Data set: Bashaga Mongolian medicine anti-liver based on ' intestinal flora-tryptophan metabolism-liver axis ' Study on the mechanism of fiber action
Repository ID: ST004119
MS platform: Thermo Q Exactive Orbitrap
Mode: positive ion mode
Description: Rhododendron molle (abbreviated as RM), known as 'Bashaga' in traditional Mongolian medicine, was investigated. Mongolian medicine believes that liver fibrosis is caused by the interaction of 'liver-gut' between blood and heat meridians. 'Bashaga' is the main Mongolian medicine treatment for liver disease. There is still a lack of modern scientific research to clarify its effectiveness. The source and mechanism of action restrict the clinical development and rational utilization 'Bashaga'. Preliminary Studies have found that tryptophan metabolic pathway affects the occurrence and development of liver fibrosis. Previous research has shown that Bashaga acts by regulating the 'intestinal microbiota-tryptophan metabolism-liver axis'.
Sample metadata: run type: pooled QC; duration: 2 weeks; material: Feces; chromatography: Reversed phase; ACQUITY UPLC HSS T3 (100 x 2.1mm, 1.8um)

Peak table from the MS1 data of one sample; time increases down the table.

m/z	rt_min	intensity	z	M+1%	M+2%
465.1653	7.51	9.9e5	1	26	-
460.2095	7.51	4.4e5	-	-	-
473.3264	7.51	3.8e5	-	-	-
483.3451	7.51	2.5e5	-	-	-
492.2778	7.51	1.8e5	-	-	-
459.3470	7.55	1.2e6	1	28	-
428.3739	7.55	1.2e6	1	24	-
311.2581	7.55	1.1e6	-	-	-
351.2509	7.55	1.1e6	-	-	-
415.3207	7.55	9.2e5	-	-	-
295.2633	7.55	7.0e5	-	-	-
297.2425	7.55	6.8e5	1	16	-
293.2476	7.55	5.7e5	-	-	-
383.3311	7.55	4.3e5	-	-	-
556.3693	7.55	3.6e5	-	-	-
132.0353	7.55	2.8e5	-	-	-
278.1878	7.55	2.6e5	-	-	-
661.5248	7.55	2.5e5	-	-	-
626.4423	7.55	2.2e5	-	-	-
243.2110	7.55	2.1e5	-	-	-
130.5219	7.55	1.9e5	-	-	-
397.2957	7.55	1.9e5	-	-	-
433.3316	7.55	1.5e5	-	-	-
411.3624	7.58	2.0e6	1	32	-
427.3576	7.58	1.7e6	-	-	-
196.0171	7.58	1.7e6	-	-	-
152.9951	7.58	1.3e6	-	-	-
138.9955	7.58	1.1e6	-	-	-
155.9938	7.58	9.6e5	-	-	-
409.3466	7.58	9.5e5	-	-	-
371.2794	7.58	8.3e5	-	-	-
153.0111	7.58	8.0e5	-	-	-
401.3418	7.58	7.6e5	1	25	-
261.2215	7.58	6.5e5	-	-	-
111.9848	7.58	5.9e5	-	-	-
166.9910	7.58	5.8e5	-	-	-
431.3125	7.58	5.7e5	-	-	-
155.9908	7.58	4.8e5	-	-	-
167.9821	7.58	3.7e5	-	-	-
229.1438	7.58	3.4e5	-	-	-
111.9688	7.58	3.3e5	-	-	-
140.9514	7.58	3.1e5	-	-	-
179.9857	7.58	3.0e5	-	-	-
131.9745	7.58	2.8e5	-	-	-
265.2527	7.58	2.6e5	-	-	-
253.1798	7.58	2.5e5	-	-	-
125.9645	7.58	2.4e5	-	-	-
166.9833	7.58	2.3e5	-	-	-
167.9988	7.58	2.1e5	-	-	-
137.9877	7.58	2.1e5	-	-	-
193.0068	7.58	2.1e5	-	-	-
338.3420	7.58	1.9e5	-	-	-
213.9830	7.58	1.8e5	-	-	-
195.0094	7.58	1.8e5	-	-	-
181.9780	7.58	1.8e5	-	-	-
919.5674	7.58	1.7e5	3	136	-
319.0965	7.62	4.2e5	-	-	-
355.2850	7.62	2.8e5	-	-	-
456.3559	7.62	2.6e5	-	-	-
117.9599	7.62	2.6e5	-	-	-
130.1551	7.62	1.4e5	-	-	-
439.3208	7.66	1.8e6	1	25	-
545.4050	7.66	5.1e5	-	-	-
502.2905	7.66	3.5e5	-	-	-
471.3098	7.66	2.7e5	-	-	-
447.3471	7.66	1.9e5	-	-	-
360.7293	7.66	1.7e5	-	-	-
180.9898	7.66	1.5e5	-	-	-
313.2738	7.69	1.6e6	-	-	-
554.4207	7.69	8.0e5	1	35	-
333.2038	7.69	5.5e5	-	-	-
112.5199	7.69	5.5e5	-	-	-
144.0657	7.69	5.5e5	-	-	-
331.2846	7.69	3.0e5	-	-	-
460.2805	7.73	6.7e5	-	-	-
321.2425	7.73	6.3e5	-	-	-
441.3729	7.73	5.0e5	1	40	-
501.3035	7.73	4.7e5	-	-	-
543.2918	7.73	4.7e5	-	-	-
200.2278	7.73	4.6e5	-	-	-
355.2632	7.73	4.5e5	-	-	-
108.0233	7.73	3.7e5	-	-	-
565.2734	7.73	2.4e5	-	-	-
317.2691	7.73	2.1e5	-	-	-
393.3150	7.73	1.7e5	-	-	-
441.3369	7.77	1.1e6	1	40	-
659.3536	7.77	5.7e5	1	39	-
411.3261	7.77	4.6e5	1	28	-
385.3467	7.77	4.5e5	-	-	-
225.2215	7.77	4.4e5	-	-	-
217.1953	7.77	3.3e5	-	-	-
253.2164	7.77	2.6e5	-	-	-
235.2056	7.77	2.3e5	-	-	-
948.5377	7.77	2.1e5	-	-	-
681.3365	7.77	2.0e5	-	-	-
573.3174	7.77	1.8e5	-	-	-
719.4471	7.77	1.7e5	-	-	-
131.0857	7.77	1.7e5	-	-	-
200.2241	7.77	1.6e5	-	-	-
397.3469	7.77	1.4e5	-	-	-
205.1589	7.80	1.9e6	-	-	-
544.3378	7.80	1.7e6	1	26	-
271.2269	7.80	1.2e6	-	-	-
193.1589	7.80	1.2e6	-	-	-
702.4630	7.80	9.4e5	1	29	-
189.1640	7.80	8.8e5	-	-	-
177.1640	7.80	8.5e5	-	-	-
175.1483	7.80	8.1e5	-	-	-
233.1901	7.80	8.1e5	-	-	-
391.3362	7.80	7.8e5	-	-	-
237.2215	7.80	7.8e5	-	-	-
201.1639	7.80	6.0e5	-	-	-
215.1796	7.80	5.9e5	-	-	-
221.1902	7.80	5.9e5	-	-	-
337.2738	7.80	5.7e5	-	-	-
255.2319	7.80	5.6e5	-	-	-
187.1484	7.80	5.5e5	-	-	-
473.3087	7.80	5.3e5	-	-	-
245.1902	7.80	5.1e5	-	-	-
203.1797	7.80	5.0e5	-	-	-
786.4479	7.80	4.2e5	1	53	-
219.2110	7.80	3.5e5	-	-	-
173.1327	7.80	2.7e5	-	-	-
159.1170	7.80	2.6e5	-	-	-
145.1013	7.80	2.6e5	-	-	-
326.2877	7.80	2.5e5	-	-	-
513.3556	7.80	2.5e5	-	-	-
515.3355	7.80	2.4e5	-	-	-
804.5317	7.80	2.2e5	-	-	-
177.1276	7.80	1.7e5	-	-	-
273.2217	7.80	1.5e5	-	-	-
457.3314	7.84	2.4e6	1	29	-
466.3687	7.84	6.8e5	-	-	-
599.3947	7.84	6.6e5	1	39	-
485.3624	7.84	6.2e5	-	-	-
437.3415	7.84	3.9e5	-	-	-
621.3760	7.84	3.8e5	-	-	-
231.1745	7.84	3.8e5	-	-	-
258.2430	7.84	3.1e5	-	-	-
221.1537	7.84	2.8e5	-	-	-
397.3101	7.84	2.8e5	-	-	-
119.0860	7.84	2.7e5	-	-	-
288.6406	7.84	2.7e5	-	-	-
191.1795	7.84	2.6e5	-	-	-
204.1385	7.84	2.6e5	-	-	-
130.1642	7.84	1.8e5	-	-	-
205.1953	7.84	1.6e5	-	-	-
365.2688	7.87	1.9e6	-	-	-
482.3610	7.87	8.8e5	-	-	-
480.3450	7.87	8.7e5	-	-	-
337.2374	7.87	7.5e5	-	-	-
407.3310	7.87	6.1e5	1	32	-
320.1045	7.87	5.4e5	-	-	-
259.2058	7.87	5.4e5	-	-	-
721.3977	7.87	2.6e5	-	-	-
487.3406	7.87	2.5e5	-	-	-
336.2534	7.87	2.0e5	-	-	-
465.3578	7.87	1.5e5	-	-	-
241.1951	7.87	1.4e5	-	-	-
249.1850	7.91	2.0e6	1	15	-
716.4422	7.91	1.5e6	1	39	14
312.3626	7.91	6.7e5	1	29	-
373.2738	7.91	2.8e5	-	-	-
429.3371	7.91	2.6e5	-	-	-
407.3157	7.91	2.4e5	-	-	-
608.4312	7.95	9.5e5	-	-	-
267.2319	7.95	4.4e5	-	-	-
440.3590	7.95	3.3e5	-	-	-
674.4683	7.95	3.1e5	-	-	-
265.1799	7.95	2.8e5	-	-	-
471.3464	7.95	2.1e5	-	-	-
411.3623	7.95	2.0e5	-	-	-
455.3155	7.98	6.9e5	-	-	-
490.2903	7.98	5.4e5	-	-	-
327.2897	7.98	2.2e5	-	-	-
464.3461	7.98	1.9e5	-	-	-
459.3106	7.98	1.6e5	-	-	-
441.3002	8.02	1.4e6	1	33	-
455.3520	8.02	8.6e5	-	-	-
312.2534	8.02	4.9e5	1	20	-
377.2695	8.02	3.4e5	-	-	-
399.3262	8.02	3.4e5	-	-	-
438.3447	8.02	1.9e5	-	-	-
330.2640	8.06	2.3e6	1	16	-
359.2946	8.06	1.7e6	1	26	-
396.2045	8.06	1.6e6	-	-	-
353.1774	8.06	1.2e6	1	22	-
179.1433	8.06	9.8e5	1	13	-
193.1590	8.06	9.7e5	-	-	-
394.2038	8.06	9.3e5	1	25	-
207.1746	8.06	7.5e5	-	-	-
197.1538	8.06	6.7e5	-	-	-
453.3365	8.06	6.7e5	-	-	-
147.1170	8.06	6.5e5	-	-	-
161.1326	8.06	6.4e5	-	-	-
211.1694	8.06	6.2e5	-	-	-
165.1277	8.06	5.8e5	-	-	-
398.1997	8.06	5.7e5	-	-	-
185.1539	8.06	5.5e5	-	-	-
149.1327	8.06	5.3e5	-	-	-
